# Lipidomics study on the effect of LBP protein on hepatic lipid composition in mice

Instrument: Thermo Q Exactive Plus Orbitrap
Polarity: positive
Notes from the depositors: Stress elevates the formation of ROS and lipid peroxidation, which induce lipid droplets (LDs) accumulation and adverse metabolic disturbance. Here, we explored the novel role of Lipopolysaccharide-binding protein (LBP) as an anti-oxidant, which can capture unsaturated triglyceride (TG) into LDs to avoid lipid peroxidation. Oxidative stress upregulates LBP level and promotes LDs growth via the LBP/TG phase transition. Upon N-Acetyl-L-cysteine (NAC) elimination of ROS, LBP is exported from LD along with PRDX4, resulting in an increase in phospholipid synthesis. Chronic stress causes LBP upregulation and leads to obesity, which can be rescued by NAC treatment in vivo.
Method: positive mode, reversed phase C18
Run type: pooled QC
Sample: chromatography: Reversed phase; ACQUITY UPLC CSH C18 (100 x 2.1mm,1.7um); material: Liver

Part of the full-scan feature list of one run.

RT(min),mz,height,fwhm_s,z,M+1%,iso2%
8.23,201.640,1.1e7,6,2,13,-
8.23,201.891,5.4e6,6,-,-,-
8.23,201.897,3.1e6,8,-,-,-
8.23,301.543,2.2e6,8,-,-,-
8.23,1594.089,2.0e6,6,1,123,-
8.23,1634.116,1.5e6,5,1,145,84
8.23,1218.831,1.4e6,7,-,-,-
8.23,1598.115,1.2e6,6,-,-,-
8.23,1598.613,7.9e5,6,-,-,-
8.23,202.147,7.7e5,9,-,-,-
8.23,711.544,7.5e5,8,-,-,-
8.23,1181.322,6.2e5,6,1,107,-
8.25,721.589,2.5e6,6,1,46,-
8.25,1608.105,1.7e6,8,1,102,67
8.25,816.048,1.3e6,4,-,-,-
8.25,896.543,1.1e6,13,1,66,-
8.25,766.543,1.0e6,13,-,-,-
8.25,1582.090,8.9e5,6,-,-,-
8.25,341.306,5.9e5,63,-,-,-
8.25,422.763,5.0e5,9,-,-,-
8.27,832.588,1.0e7,8,1,58,-
8.27,1536.106,5.9e6,8,1,74,-
8.27,1560.105,5.2e6,6,1,97,-
8.27,1544.072,1.6e6,10,1,102,-
8.27,1568.073,1.1e6,10,1,103,77
8.29,1518.057,2.2e6,5,1,94,-
8.29,818.513,1.6e6,8,1,59,-
8.29,1495.060,1.1e6,4,-,-,-
8.29,385.348,9.2e5,5,-,-,-
8.29,1541.043,5.9e5,5,1,86,-
8.31,760.491,5.4e6,5,1,46,-
8.31,842.595,1.3e6,6,1,79,-
8.31,840.554,1.0e6,8,1,45,-
8.31,597.492,5.3e5,5,-,-,-
8.31,752.563,3.9e5,5,-,-,-
8.33,784.490,1.6e6,5,-,-,-
8.33,907.535,9.7e5,6,1,55,-
8.36,769.503,2.4e6,5,-,-,-
8.36,698.503,1.8e6,5,1,48,-
8.37,878.578,1.1e7,6,1,52,13
